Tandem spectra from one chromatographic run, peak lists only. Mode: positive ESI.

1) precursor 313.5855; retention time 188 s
303.055	15
302.054	67
301.050	593
275.064	17
274.065	134
273.063	999
255.053	32
231.023	44
228.083	11
217.017	42
211.083	13
207.002	33
206.001	497
205.019	36
187.995	104
187.013	24
186.052	18
185.022	12
183.100	67
179.017	77
178.013	641
160.009	111
132.999	10
132.020	39
118.008	11
117.042	33
116.039	701
86.074	169

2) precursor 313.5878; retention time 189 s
302.052	93
301.052	453
275.047	16
274.071	99
273.063	999
231.027	39
217.017	51
207.004	62
206.003	501
188.023	17
187.997	104
186.067	16
186.045	22
183.101	75
183.062	17
181.029	16
180.021	19
179.016	100
178.015	719
160.009	144
135.054	26
133.024	17
132.018	60
120.048	16
118.010	17
117.042	46
116.040	761
86.074	172

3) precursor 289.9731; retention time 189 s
289.974	999
245.979	12
244.982	40
243.980	641
228.954	21
226.957	55
216.958	47
215.955	341
211.004	41
210.000	132
200.970	17
200.021	15
198.967	30
197.982	14
190.967	17
188.949	13
186.001	12
182.988	18
182.013	30
171.994	17
170.978	28
162.977	12
159.995	35
155.033	15
154.026	12
147.007	12
116.042	15
108.017	17

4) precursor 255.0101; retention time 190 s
255.010	999
238.067	14
237.996	10
237.004	120
228.025	77
227.022	832
210.016	20
209.017	177
183.017	10
182.033	54
182.012	35
181.029	659
179.013	28
167.015	10
155.025	31
154.024	198
153.015	26
140.016	28
128.018	44
127.018	14
126.013	22

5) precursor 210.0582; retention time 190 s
192.039	92
192.017	98
183.095	98
183.074	92
182.067	624
179.106	98
179.017	130
165.069	320
164.061	999
164.031	141
157.994	190
154.029	277
153.063	98
147.050	103
141.071	114
140.015	136
139.051	141
138.094	288
136.073	233
128.029	147
126.024	130
114.063	147
106.038	147
98.031	185
96.015	288
94.039	125
87.081	136
86.072	396

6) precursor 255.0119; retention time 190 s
255.012	999
239.015	10
237.004	94
228.029	53
227.025	725
210.025	20
209.018	127
185.024	14
182.015	54
181.030	458
179.014	26
155.021	37
154.026	152
153.016	11
147.039	9
140.012	9
129.038	10
128.017	14
127.018	9

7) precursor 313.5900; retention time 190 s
312.062	42
302.068	57
301.052	499
292.146	43
275.070	64
274.066	150
273.063	999
255.066	47
229.981	35
207.005	87
206.004	522
205.024	61
188.029	30
187.995	53
187.944	29
183.053	37
179.018	68
178.016	540
177.944	31
173.068	37
162.031	31
160.009	71
158.019	45
154.017	29
132.025	34
117.046	52
116.041	769
86.075	196

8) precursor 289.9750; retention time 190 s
289.975	999
252.090	44
251.097	55
246.950	46
244.980	86
244.147	44
243.982	916
227.973	46
226.957	97
223.098	125
215.958	403
211.008	59
210.004	81
208.963	52
202.039	52
198.973	100
198.015	48
188.951	58
183.009	51
182.012	52
178.090	59
176.975	45
171.999	70
163.983	51
162.986	48
160.010	49
87.071	51
86.075	105

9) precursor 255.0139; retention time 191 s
255.016	856
250.034	43
237.004	103
229.027	41
227.026	999
210.027	80
209.022	310
199.042	45
195.063	54
183.034	46
182.041	129
182.014	104
181.031	513
180.018	37
156.994	34
156.045	34
154.067	52
154.027	218
147.056	40
141.056	40
128.016	43
125.077	51
121.055	35
119.048	41
100.048	37
94.043	43
86.074	35
84.026	40

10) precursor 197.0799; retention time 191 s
197.080	999
178.078	58
178.043	63
178.007	30
174.926	39
170.097	78
169.093	117
160.040	37
157.957	41
155.038	39
154.098	56
153.073	54
153.027	115
149.072	61
142.098	52
141.104	50
138.042	45
124.086	76
123.061	56
113.044	43
98.034	102

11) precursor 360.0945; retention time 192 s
360.095	999
342.091	159
324.083	85
314.103	123
301.089	84
300.088	836
296.094	213
283.085	81
282.081	537
271.086	80
270.084	622
258.091	193
214.038	160
212.091	85
194.049	110
182.054	137
181.047	82
180.038	95
170.056	161
168.040	394
167.034	111
158.057	97
156.044	261
155.036	266
154.032	95
141.037	120
128.030	167
103.014	312

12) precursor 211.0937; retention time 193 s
211.095	999
196.000	6
195.033	13
193.038	15
187.918	8
185.028	11
183.103	51
183.049	15
179.021	16
177.995	12
169.020	10
168.025	18
156.041	12
155.047	12
154.035	40
148.045	11
143.148	15
142.013	9
128.058	23
126.032	17
123.048	10
114.063	7
108.050	11
99.042	12
98.039	11
87.078	8
86.075	91

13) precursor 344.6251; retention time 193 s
323.092	85
312.084	102
299.105	81
298.086	90
278.095	77
250.107	290
249.102	999
245.075	102
244.072	409
234.092	96
232.069	85
232.053	79
229.100	88
227.052	184
222.120	96
221.114	870
209.098	142
206.065	110
193.122	230
179.045	79
160.078	75
153.067	377
147.041	179
146.029	77
137.076	140
130.037	77
120.050	81
84.024	138

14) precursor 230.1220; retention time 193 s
218.007	33
214.031	48
212.117	52
207.992	25
206.017	34
200.873	31
187.022	44
184.129	137
184.038	30
182.077	29
181.053	90
179.108	46
158.000	39
155.105	23
154.920	23
153.065	44
142.030	30
134.077	38
133.067	39
132.072	995
130.038	29
125.038	30
99.054	274
95.064	59
91.034	68
86.097	48
86.075	999
81.049	81

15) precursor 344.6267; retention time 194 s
329.114	152
327.089	215
276.704	206
276.037	147
250.102	215
249.103	852
249.022	137
244.076	392
244.053	191
242.073	137
232.059	215
229.105	171
221.118	906
209.095	260
194.113	152
188.107	142
179.039	142
162.049	137
157.070	186
156.025	166
153.068	999
147.039	539
143.028	147
137.047	245
130.019	269
115.061	260
86.076	162
84.026	240

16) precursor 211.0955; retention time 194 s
211.096	999
188.028	24
184.063	31
183.104	37
180.036	20
168.992	41
167.042	39
166.078	31
166.029	20
164.996	31
156.042	41
155.044	23
154.968	36
154.099	39
154.005	19
143.961	28
141.065	69
138.096	96
130.970	42
123.030	27
114.066	20
114.045	39
113.037	39
110.038	22
98.034	55
86.077	220
84.939	24
81.014	31

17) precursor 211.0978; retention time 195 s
211.098	999
199.952	14
198.031	14
197.055	18
197.019	17
195.057	18
195.038	15
188.059	39
184.103	12
183.110	50
174.044	13
165.113	17
165.055	25
155.118	30
155.017	13
154.043	16
153.071	20
153.031	13
139.102	16
127.059	13
116.873	12
114.068	14
111.025	13
110.048	13
108.021	15
98.038	37
86.078	80
84.935	14

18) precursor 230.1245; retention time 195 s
206.019	138
186.130	89
184.129	158
182.043	113
181.061	421
170.065	53
167.037	69
164.956	69
155.054	73
141.037	105
139.080	81
134.061	101
132.069	457
125.044	146
123.063	97
104.023	101
99.082	81
99.061	202
99.027	101
96.024	97
86.076	999
84.024	44

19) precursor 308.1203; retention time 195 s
306.148	45
263.073	20
262.125	33
230.106	16
227.037	14
184.043	16
183.044	45
183.023	16
182.042	999
175.968	13
166.022	48
165.019	333
163.980	14
138.052	14
137.039	19
136.046	793
135.052	16
130.032	15
127.086	106
125.042	14
123.018	71
119.023	51
118.038	22
116.046	14
109.081	19
99.056	13
92.036	14
86.075	21

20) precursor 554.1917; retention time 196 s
456.168	106
455.164	195
399.108	67
368.139	64
355.087	85
344.120	73
342.110	150
314.107	150
281.125	90
254.140	63
253.136	159
246.061	73
245.063	999
231.060	68
230.064	110
217.088	159
183.102	86
182.076	143
167.085	76
154.091	684
148.024	67
136.047	108
126.028	72
120.056	391
112.091	140
101.046	140
86.078	283
84.024	64

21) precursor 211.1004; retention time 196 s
211.101	999
194.049	15
192.098	11
192.063	18
185.123	14
185.035	11
184.920	15
183.112	111
180.007	19
168.042	14
167.082	15
166.087	17
165.072	11
163.975	12
156.100	11
155.051	10
154.046	44
154.007	15
153.034	43
138.098	62
130.037	11
128.066	12
114.068	50
113.049	15
109.050	14
98.039	95
97.046	16
86.078	147

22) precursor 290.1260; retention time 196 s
290.128	999
288.112	48
288.062	28
262.136	56
251.096	43
249.086	67
248.088	625
247.079	94
243.023	19
234.151	22
223.110	29
220.111	25
205.041	80
204.035	112
188.076	21
186.066	20
178.026	19
177.050	27
176.042	61
169.019	20
168.018	66
164.047	25
148.053	41
136.048	30
135.028	42
120.057	21
116.046	56
110.047	70

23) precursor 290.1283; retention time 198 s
290.127	999
274.218	68
269.759	60
251.105	106
251.074	87
249.097	112
248.090	709
247.083	195
235.043	68
223.101	66
212.043	50
208.106	124
206.050	75
204.038	141
179.019	52
178.063	68
178.044	50
164.072	48
164.048	66
160.022	54
149.036	48
148.049	79
143.057	56
116.049	93
111.051	62
110.049	193
104.029	46
86.077	62

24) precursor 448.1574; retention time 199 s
421.115	31
420.108	135
403.090	34
402.106	52
331.092	39
315.098	29
299.083	31
265.102	104
256.061	28
244.076	45
229.053	43
218.041	30
217.058	79
216.059	33
215.041	54
206.078	95
205.059	36
188.036	56
170.059	42
169.043	95
168.046	69
157.051	28
156.072	58
142.035	40
130.040	40
121.061	80
120.057	999
86.079	53

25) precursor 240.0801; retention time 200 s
238.089	16
218.063	18
215.013	18
211.114	26
209.068	20
203.042	22
202.007	28
200.075	18
199.080	177
199.033	20
198.077	999
197.105	16
195.087	19
191.006	22
179.052	26
165.003	16
164.031	31
161.094	23
154.032	16
152.082	193
152.045	24
131.038	20
124.092	26
113.961	18
96.028	129
84.029	27
83.016	26
81.033	15

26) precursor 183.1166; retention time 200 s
183.116	108
171.997	87
159.936	174
156.115	108
155.091	149
147.055	108
141.928	92
140.045	108
139.064	113
139.041	118
138.101	133
137.109	77
136.085	825
136.064	87
133.940	108
132.029	92
131.944	154
130.045	128
126.028	123
121.033	82
113.948	195
109.936	113
95.042	103
94.049	543
90.931	128
81.040	118
80.034	999

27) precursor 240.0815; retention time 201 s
230.025	49
225.138	149
225.102	61
216.055	123
215.930	91
213.048	94
211.062	61
199.988	65
198.106	107
198.077	999
194.042	123
193.097	58
185.043	97
184.071	103
174.938	74
168.053	78
167.033	36
156.052	91
152.080	210
139.978	55
133.934	55
128.965	84
124.090	113
96.026	181
84.032	126

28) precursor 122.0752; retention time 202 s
122.073	291
117.937	54
107.060	38
106.057	143
105.053	999
105.030	76
103.030	38
98.976	49
96.990	56
94.049	63
90.927	43
88.007	69
79.038	40

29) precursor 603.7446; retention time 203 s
594.228	136
584.230	226
583.232	618
455.192	244
432.191	79
368.163	178
365.157	134
345.129	137
344.125	999
342.127	240
337.168	102
281.142	160
253.147	125
247.087	81
245.087	98
230.075	772
229.075	76
227.067	219
217.099	168
199.076	126
195.082	104
182.089	229
155.058	96
154.098	321
136.054	488
120.060	130
101.055	125
86.081	214

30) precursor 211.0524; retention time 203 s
211.053	999
194.085	21
194.048	48
193.044	276
192.040	17
185.039	14
184.115	14
183.126	21
183.101	14
170.055	25
169.085	24
169.048	208
168.040	37
167.039	49
166.039	21
155.127	12
154.047	24
143.969	11
140.115	14
140.028	24
138.101	23
127.067	30
127.032	14
115.035	17
114.073	43
108.005	11
91.041	14
86.081	98

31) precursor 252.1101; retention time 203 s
252.112	576
248.173	16
242.789	10
240.913	12
223.026	11
222.072	19
213.045	10
211.110	36
180.039	13
179.109	18
168.100	12
168.047	12
160.075	12
140.016	15
135.071	24
134.832	11
131.048	41
130.045	999
124.077	43
123.071	641
123.028	11
104.033	13
86.080	12
80.938	12

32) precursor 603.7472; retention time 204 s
594.235	154
584.237	177
583.232	527
455.192	168
427.206	123
368.168	157
365.167	127
345.137	243
344.129	999
342.129	120
337.168	214
281.144	283
253.149	127
245.087	164
231.082	150
230.078	981
229.081	112
227.069	313
218.101	148
217.100	226
199.080	195
182.088	203
155.056	106
154.097	258
136.053	474
120.062	141
101.055	176
86.083	227

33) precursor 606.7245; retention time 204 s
595.234	73
583.233	349
455.193	103
365.164	269
345.135	76
344.130	523
344.100	89
342.127	184
338.174	77
337.172	254
281.142	185
253.150	71
252.092	103
231.079	128
230.077	999
227.069	251
217.100	165
199.077	175
182.089	103
167.094	112
155.056	216
154.097	245
137.056	135
136.055	529
120.061	129
101.055	116
86.082	96
84.032	107

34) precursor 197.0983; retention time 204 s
197.097	999
183.068	35
182.068	21
174.941	39
169.109	95
166.074	40
154.045	57
149.929	24
141.116	60
137.050	35
131.045	28
126.921	31
124.090	28
110.034	47
108.054	43
98.044	167
93.029	39
91.042	32
78.958	15

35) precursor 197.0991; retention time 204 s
197.099	999
188.011	22
183.021	13
178.064	18
170.111	30
169.108	184
169.073	20
158.930	16
155.977	33
154.947	15
142.028	25
125.098	17
124.093	82
121.057	20
118.921	17
115.940	16
108.049	58
98.046	19
84.071	22

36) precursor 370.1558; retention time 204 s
370.150	20
302.088	107
301.084	570
274.099	119
273.094	999
255.086	38
242.106	36
231.130	25
230.124	74
229.121	570
212.118	24
211.120	40
207.027	59
206.024	535
205.043	36
188.046	24
188.017	73
186.072	40
184.125	25
183.122	127
179.033	34
178.034	685
178.003	32
166.098	23
160.025	75
132.081	47
132.035	40
86.083	116

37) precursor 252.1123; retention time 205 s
252.113	386
248.174	53
235.120	49
232.132	58
230.048	51
211.111	47
209.042	80
207.061	47
205.110	69
195.085	131
194.105	78
188.983	60
181.064	60
172.006	60
167.114	49
162.866	55
154.049	60
147.071	51
135.080	44
131.047	69
130.046	999
128.029	51
124.077	58
123.073	757
122.066	44
110.057	75
98.046	53
86.084	62

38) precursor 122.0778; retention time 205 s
122.077	262
105.053	999
99.932	61
79.043	115

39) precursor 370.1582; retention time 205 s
306.989	27
302.094	124
301.086	572
275.101	18
274.097	191
273.095	999
256.099	23
255.087	26
242.102	28
241.120	40
230.128	45
229.122	793
217.048	26
211.114	133
207.028	46
206.028	320
188.019	35
184.127	18
183.124	87
179.038	53
178.034	427
161.029	22
160.028	93
159.994	20
132.083	29
132.035	56
120.061	18
86.084	58

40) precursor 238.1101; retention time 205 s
238.108	584
224.796	21
223.972	19
222.054	26
220.070	30
197.094	24
196.072	16
179.943	35
179.102	61
178.098	999
177.932	39
168.904	26
156.957	21
156.029	30
149.066	27
148.052	91
147.957	25
140.917	20
136.094	143
135.083	20
135.048	24
119.068	79
109.080	17
109.052	70
108.067	34
106.050	30

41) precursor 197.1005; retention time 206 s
197.100	999
169.108	284
155.054	92
154.052	153
150.107	47
124.096	92
123.895	89
113.057	72
108.053	56
100.059	56
98.044	170
97.057	67
86.084	50

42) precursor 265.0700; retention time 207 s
265.067	999
252.096	149
252.030	53
243.035	92
234.092	70
233.089	79
233.031	180
221.138	88
219.132	88
209.044	127
208.095	101
195.978	110
195.956	105
188.044	110
185.011	110
166.064	153
164.089	75
138.055	118
138.005	101
123.052	158
110.071	101
110.045	88
97.052	88
84.039	96

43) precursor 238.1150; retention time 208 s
238.115	736
218.991	26
208.121	29
207.043	31
196.107	23
193.121	21
179.093	70
178.101	999
177.003	27
172.939	36
166.070	28
163.075	33
162.069	20
157.991	28
148.061	71
138.040	20
137.083	36
136.120	49
136.095	162
135.088	42
124.060	20
120.065	20
119.062	34
118.048	22
109.054	40
95.060	22
91.044	20
81.059	24

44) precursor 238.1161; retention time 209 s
238.116	999
229.078	68
221.153	52
210.073	52
197.090	52
179.103	181
178.100	532
177.053	60
167.097	55
157.078	92
149.056	42
137.082	52
129.051	71
119.074	42
109.051	168
107.034	45

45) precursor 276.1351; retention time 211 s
274.246	999
274.186	38
260.089	49
257.229	36
249.103	63
235.027	40
230.130	72
229.143	61
229.121	81
228.138	63
218.089	56
192.892	54
191.040	31
180.941	38
164.101	45
161.070	40
152.052	45
150.042	487
144.993	40
136.977	72
133.018	397
128.106	61
127.092	49
120.062	81
105.058	43
104.040	236

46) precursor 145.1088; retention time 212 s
145.106	455
122.015	75
122.001	52
118.054	97
109.092	43
107.073	61
107.059	61
104.000	57
103.064	367
89.051	999
84.952	50

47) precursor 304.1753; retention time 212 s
304.175	999
302.137	35
261.124	52
248.188	49
248.114	151
235.160	28
220.124	24
219.073	27
218.071	48
208.131	111
205.063	88
204.061	125
201.083	25
201.060	28
179.120	25
179.041	45
177.073	44
176.068	41
165.046	26
163.072	35
148.077	27
146.045	27
141.088	28
138.061	40
133.050	27
123.078	41
114.055	25
96.063	25

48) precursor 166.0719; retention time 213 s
166.072	358
153.053	83
152.117	38
149.091	59
141.015	59
139.976	50
139.111	50
131.039	65
127.098	50
126.059	53
125.972	89
125.927	44
123.082	95
122.077	50
120.070	999
119.048	83
103.044	74
84.951	127

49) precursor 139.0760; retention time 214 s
139.076	999
121.059	101
120.062	101
112.015	105
108.057	88

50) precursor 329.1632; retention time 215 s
329.164	999
327.144	58
327.068	97
317.126	58
314.079	72
307.050	53
305.092	66
303.058	64
298.129	45
287.093	47
274.056	47
270.042	53
244.110	45
236.109	47
227.069	45
213.146	45
211.123	45
209.082	105
208.085	582
188.050	45
187.976	60
186.147	53
183.219	53
161.120	47
149.068	66
148.065	917
120.075	68
120.027	47

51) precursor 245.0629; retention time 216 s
245.063	999
240.014	121
239.057	80
225.111	146
223.115	80
222.089	88
221.086	80
220.052	132
218.134	91
208.065	198
207.082	99
206.030	91
190.003	80
181.087	198
177.063	139
157.049	91
155.055	113
154.063	172
153.984	91
153.051	121
148.068	110
133.069	77
132.096	77
129.084	80
125.063	95
120.072	377
104.054	102
103.042	80

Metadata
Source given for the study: Escherichia coli
Instrument: maXis 4G
Study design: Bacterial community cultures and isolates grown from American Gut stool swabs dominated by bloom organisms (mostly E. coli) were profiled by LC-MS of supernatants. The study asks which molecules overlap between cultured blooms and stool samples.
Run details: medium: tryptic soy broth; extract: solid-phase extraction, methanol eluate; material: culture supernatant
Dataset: AMG Bloom Attack
Tags: bacteria, cultures, bloom
